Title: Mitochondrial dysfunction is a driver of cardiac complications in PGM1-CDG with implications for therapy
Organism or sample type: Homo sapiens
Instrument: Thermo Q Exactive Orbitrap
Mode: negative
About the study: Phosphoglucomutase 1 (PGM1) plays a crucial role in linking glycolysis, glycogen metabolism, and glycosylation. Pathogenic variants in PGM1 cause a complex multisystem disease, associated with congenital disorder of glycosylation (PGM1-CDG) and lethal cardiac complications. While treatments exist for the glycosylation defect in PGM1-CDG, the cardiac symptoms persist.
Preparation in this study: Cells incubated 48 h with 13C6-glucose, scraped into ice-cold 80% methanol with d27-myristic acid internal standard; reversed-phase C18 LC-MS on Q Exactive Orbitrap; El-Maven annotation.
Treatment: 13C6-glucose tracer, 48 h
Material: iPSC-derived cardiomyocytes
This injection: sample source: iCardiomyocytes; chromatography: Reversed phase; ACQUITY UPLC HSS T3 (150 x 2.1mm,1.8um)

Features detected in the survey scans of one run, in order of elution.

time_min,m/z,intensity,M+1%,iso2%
10.25,130.051,2.9e6,7,-
10.26,130.944,1.2e7,-,-
10.26,169.012,4.8e6,-,-
10.26,91.050,6.6e5,-,-
10.27,174.996,2.2e6,-,-
10.30,164.895,8.2e5,-,-
10.31,122.025,4.5e6,-,-
10.32,94.030,2.4e6,-,-
10.32,136.040,8.3e5,-,-
10.32,162.020,8.0e5,-,-
10.36,200.017,5.1e6,6,12
10.36,254.025,8.5e5,-,-
10.37,172.022,9.1e6,3,-
10.37,203.027,5.7e6,-,-
10.37,209.978,1.8e6,-,-
10.38,186.007,1.1e6,-,-
10.40,216.048,1.3e6,-,-
10.40,668.122,1.3e6,-,-
10.40,187.996,1.2e6,-,-
10.40,259.022,1.1e6,-,-
10.40,671.132,9.5e5,-,-
10.41,119.035,7.1e6,-,-
10.41,89.016,4.9e6,12,3
10.41,249.144,5.3e5,-,-
10.42,88.012,2.3e6,-,-
10.43,662.102,8.9e5,-,-
10.43,667.620,6.2e5,-,-
10.44,667.118,4.9e6,-,-
10.44,672.135,3.2e6,31,12
10.44,669.125,1.0e6,109,-
10.44,665.112,6.2e5,-,-
10.45,130.944,1.2e7,-,-
10.45,666.115,7.6e5,49,-
10.45,171.019,5.0e5,-,-
10.48,199.038,1.1e6,-,-
10.51,155.002,8.5e6,-,-
10.51,202.048,7.9e5,-,-
10.52,169.012,5.9e6,-,-
10.58,159.894,1.3e6,-,-
10.58,156.895,1.2e6,-,-
10.62,119.035,5.9e6,-,-
10.62,172.001,1.7e6,-,-
10.62,160.893,1.3e6,-,-
10.63,155.002,1.0e7,-,-
10.63,138.067,1.1e6,-,-
10.63,202.903,7.4e5,-,-
10.63,174.908,5.4e5,-,-
10.63,401.130,5.0e5,-,-
10.64,117.929,4.6e6,-,-
10.64,185.043,3.9e6,8,-
10.64,204.904,9.8e5,-,-
10.64,168.991,6.9e5,-,-
10.65,161.894,7.7e5,-,-
10.66,158.893,8.2e5,-,-
10.67,100.934,7.1e6,-,-
10.67,213.038,1.3e6,-,-
10.68,130.944,1.4e7,-,-
10.68,162.893,2.0e6,-,-
10.73,154.996,5.2e5,-,-
10.75,96.970,1.5e7,-,-
10.75,104.043,1.2e6,-,-
10.76,130.944,1.4e7,-,-
10.76,119.035,6.1e6,-,-
10.81,99.926,2.8e6,-,-
10.85,193.082,1.3e6,-,-
10.88,96.970,1.3e7,-,-
10.90,155.002,9.5e6,-,-
10.90,158.893,6.4e5,-,-
10.91,295.042,3.2e6,11,9
10.93,130.944,1.3e7,-,-
10.95,182.997,8.4e5,-,-
10.96,119.035,5.5e6,-,-
10.99,130.944,1.3e7,-,-
10.99,158.893,7.0e5,-,-
11.07,197.007,4.1e6,-,-
11.07,158.893,6.9e5,-,-
11.13,130.944,1.3e7,-,-
11.13,332.199,4.8e5,-,-
11.14,169.012,1.0e7,-,-
11.14,100.934,6.7e6,-,-
11.14,116.921,3.9e6,-,-
11.14,251.015,1.0e6,-,-
11.14,158.893,6.9e5,-,-
11.15,130.944,1.4e7,-,-
11.19,166.082,1.7e6,-,-
11.21,96.970,1.0e7,-,-
11.21,170.015,5.3e5,-,-
11.24,130.944,1.3e7,-,-
11.24,173.909,4.8e5,-,-
11.24,170.911,4.8e5,-,-
11.25,100.934,6.4e6,-,-
11.25,122.061,5.9e5,-,-
11.30,362.050,4.8e5,-,-
11.31,130.944,1.2e7,-,-
11.31,100.934,6.2e6,-,-
11.31,176.909,7.7e5,-,-
11.33,353.161,6.7e5,-,-
11.35,96.970,9.6e6,-,-
11.38,119.035,6.2e6,-,-
11.40,230.176,6.4e5,13,-
